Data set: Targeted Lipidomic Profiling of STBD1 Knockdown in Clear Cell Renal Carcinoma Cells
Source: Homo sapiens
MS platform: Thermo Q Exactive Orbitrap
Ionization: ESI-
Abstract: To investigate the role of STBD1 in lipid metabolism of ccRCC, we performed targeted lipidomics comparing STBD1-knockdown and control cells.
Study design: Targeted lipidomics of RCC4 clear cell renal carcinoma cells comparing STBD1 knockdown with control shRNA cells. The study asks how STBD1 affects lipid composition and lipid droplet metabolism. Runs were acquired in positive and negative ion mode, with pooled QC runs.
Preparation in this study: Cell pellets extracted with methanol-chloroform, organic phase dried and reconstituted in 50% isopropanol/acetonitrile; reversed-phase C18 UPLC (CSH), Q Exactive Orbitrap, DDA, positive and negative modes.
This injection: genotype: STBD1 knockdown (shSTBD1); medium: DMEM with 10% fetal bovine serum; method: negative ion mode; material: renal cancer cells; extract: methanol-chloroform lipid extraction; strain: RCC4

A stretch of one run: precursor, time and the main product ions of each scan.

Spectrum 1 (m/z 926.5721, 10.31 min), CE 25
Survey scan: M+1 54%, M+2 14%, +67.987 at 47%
586.738:2 538.083:2 214.210:2 180.972:5 179.054:2 112.984:100 104.091:2 84.886:2

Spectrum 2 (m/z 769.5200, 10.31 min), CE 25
701.531:34 701.417:3 654.337:2 481.313:5 480.311:4 462.298:3 437.287:3 308.268:5 307.988:2 307.265:5 306.280:1 306.252:92 305.277:1 305.249:100 284.268:29 283.264:45 282.252:43 281.249:56 256.237:8 255.233:12 196.038:4 140.011:7 78.957:2 77.949:2

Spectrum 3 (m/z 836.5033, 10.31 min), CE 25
801.718:3 768.552:37 761.337:3 700.529:66 483.456:3 480.310:3 436.283:11 418.278:4 307.263:7 305.249:100 305.214:5 291.202:3 283.264:35 281.249:93 255.233:18 230.026:3 197.005:2 196.038:3 140.010:4 112.985:3

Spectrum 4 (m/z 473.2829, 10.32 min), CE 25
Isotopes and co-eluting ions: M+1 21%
473.282:100 445.709:6 434.212:5 277.228:4

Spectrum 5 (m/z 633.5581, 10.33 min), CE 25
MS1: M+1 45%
575.356:100 486.197:40 416.241:32 292.914:28 136.969:36

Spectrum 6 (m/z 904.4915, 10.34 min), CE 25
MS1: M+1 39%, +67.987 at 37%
768.548:29 758.402:4 700.529:79 544.173:4 436.285:9 338.904:4 324.677:4 305.249:32 283.264:12 281.249:100 255.233:14 232.184:4 177.081:4 158.977:9 115.919:5 112.984:33 87.875:4 85.068:4

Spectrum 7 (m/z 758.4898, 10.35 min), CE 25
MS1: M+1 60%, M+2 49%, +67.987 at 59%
700.531:27 672.731:4 436.287:7 296.269:4 296.159:3 295.264:11 282.252:12 281.248:100 255.233:10 113.977:3

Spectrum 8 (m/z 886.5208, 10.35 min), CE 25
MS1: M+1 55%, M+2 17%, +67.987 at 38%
863.788:4 818.535:7 787.959:4 750.545:59 606.894:4 575.358:8 575.274:4 480.876:4 464.317:13 303.268:4 303.233:100 212.819:4 167.179:4 151.049:4 112.984:27

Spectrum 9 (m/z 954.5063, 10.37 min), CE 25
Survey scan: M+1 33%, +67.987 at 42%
818.530:8 788.103:8 750.544:54 464.316:10 389.654:7 360.792:8 303.233:100 173.058:6 136.069:6 112.984:30 80.909:6

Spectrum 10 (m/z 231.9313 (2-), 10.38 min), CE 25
456.534:14 432.397:13 430.636:12 253.825:13 187.941:100 186.934:36 181.897:49 175.940:64 157.931:33 144.923:17 143.951:14 141.936:17 127.869:22 116.927:29 115.919:42 100.932:26 99.924:36 97.478:72 85.945:13 79.382:13 77.457:11 75.896:13

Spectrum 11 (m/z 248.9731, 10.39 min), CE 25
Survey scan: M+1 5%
249.027:1 249.016:1 248.973:100 248.930:1 248.920:1

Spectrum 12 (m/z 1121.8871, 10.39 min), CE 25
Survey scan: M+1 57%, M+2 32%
1121.885:31 1043.915:46 772.743:62 760.739:46 672.675:16 584.183:5 435.337:6 338.757:5 229.134:100 229.112:8 187.942:6 158.060:62 139.980:5 137.071:5

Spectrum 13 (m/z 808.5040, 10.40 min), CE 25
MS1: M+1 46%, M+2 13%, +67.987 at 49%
808.503:25 750.542:23 665.572:7 464.313:8 352.301:6 303.233:100 297.679:7 259.240:8 208.168:7 197.071:6 189.174:6 94.946:5

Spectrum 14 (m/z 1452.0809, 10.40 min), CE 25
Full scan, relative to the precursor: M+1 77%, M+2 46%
979.205:11 889.994:11 750.545:48 700.527:48 640.288:10 594.207:10 464.316:18 382.307:10 309.124:10 303.232:100 281.248:98 259.243:12 102.110:10 84.040:9

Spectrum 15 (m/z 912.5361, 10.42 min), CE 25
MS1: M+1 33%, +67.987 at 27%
776.562:61 776.451:5 528.041:5 464.314:12 400.675:5 384.245:5 329.249:100 303.233:6 214.223:5 146.160:5 112.984:12

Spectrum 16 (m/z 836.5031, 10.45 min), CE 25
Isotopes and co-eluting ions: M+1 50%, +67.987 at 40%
833.221:3 768.541:14 700.529:68 594.786:3 490.801:3 475.453:3 458.248:2 436.283:10 435.188:2 418.274:4 329.249:7 305.249:29 303.234:4 293.084:3 283.264:6 281.249:100 255.233:9 253.218:8 125.037:3 112.984:5 98.935:3

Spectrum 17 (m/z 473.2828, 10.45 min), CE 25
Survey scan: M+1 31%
473.282:100 426.723:2 295.341:3 173.024:3 108.846:2

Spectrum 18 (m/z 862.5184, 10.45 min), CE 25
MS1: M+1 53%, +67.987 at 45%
794.541:8 726.545:51 554.998:4 462.298:9 281.248:100 160.876:4 112.984:7 102.955:6

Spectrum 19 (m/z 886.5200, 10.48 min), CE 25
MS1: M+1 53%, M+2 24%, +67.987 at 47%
818.527:8 750.543:69 464.314:19 303.233:100 285.186:4 230.274:4 220.045:4 151.118:4 119.107:4 112.984:23 92.128:5 85.122:4 83.010:4

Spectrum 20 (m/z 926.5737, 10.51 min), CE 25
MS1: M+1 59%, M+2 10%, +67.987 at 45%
915.924:7 720.546:8 575.163:12 575.078:14 560.934:7 479.927:8 362.018:7 330.843:7 237.015:7 187.983:6 180.972:10 112.984:100

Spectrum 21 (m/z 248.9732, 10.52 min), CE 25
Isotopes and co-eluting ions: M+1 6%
248.973:100 112.984:1

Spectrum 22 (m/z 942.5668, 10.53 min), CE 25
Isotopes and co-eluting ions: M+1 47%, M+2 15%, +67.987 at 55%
888.478:4 559.420:4 537.998:3 246.109:4 180.972:5 149.024:3 115.028:4 112.984:100 102.955:5

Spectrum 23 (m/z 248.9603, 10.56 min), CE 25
112.984:100

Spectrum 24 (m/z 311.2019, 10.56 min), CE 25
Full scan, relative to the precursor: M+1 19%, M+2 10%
311.199:100 174.955:43 153.193:6 149.096:14 146.960:7

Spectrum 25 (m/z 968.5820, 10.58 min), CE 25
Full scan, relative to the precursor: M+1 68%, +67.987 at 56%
770.831:2 444.857:2 344.347:2 274.713:2 213.040:2 183.918:2 180.972:6 117.070:2 112.984:100

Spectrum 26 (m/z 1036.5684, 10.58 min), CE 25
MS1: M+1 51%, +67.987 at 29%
608.166:4 562.513:3 309.270:3 248.960:9 180.972:8 122.049:3 112.984:100 94.067:3 90.873:3

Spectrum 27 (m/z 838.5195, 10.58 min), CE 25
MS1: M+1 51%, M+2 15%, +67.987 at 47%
770.527:13 702.546:82 621.193:9 447.288:11 283.265:10 281.248:100 269.926:8 255.234:17 253.217:10 222.765:7 152.995:17 118.897:8 112.984:10

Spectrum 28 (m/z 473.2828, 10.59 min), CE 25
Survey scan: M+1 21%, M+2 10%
473.282:100 365.849:6 134.376:5 99.444:5 97.477:8 96.279:5 80.206:5 76.356:5

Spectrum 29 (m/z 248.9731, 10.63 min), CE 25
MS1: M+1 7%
249.027:1 249.016:1 248.973:100 248.931:1 248.920:1

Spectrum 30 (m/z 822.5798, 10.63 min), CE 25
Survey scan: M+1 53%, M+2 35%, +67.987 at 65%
772.588:38 580.070:2 508.340:6 309.280:7 304.237:4 283.264:34 281.280:4 281.249:100 264.252:2 255.233:7 224.070:4 168.042:3
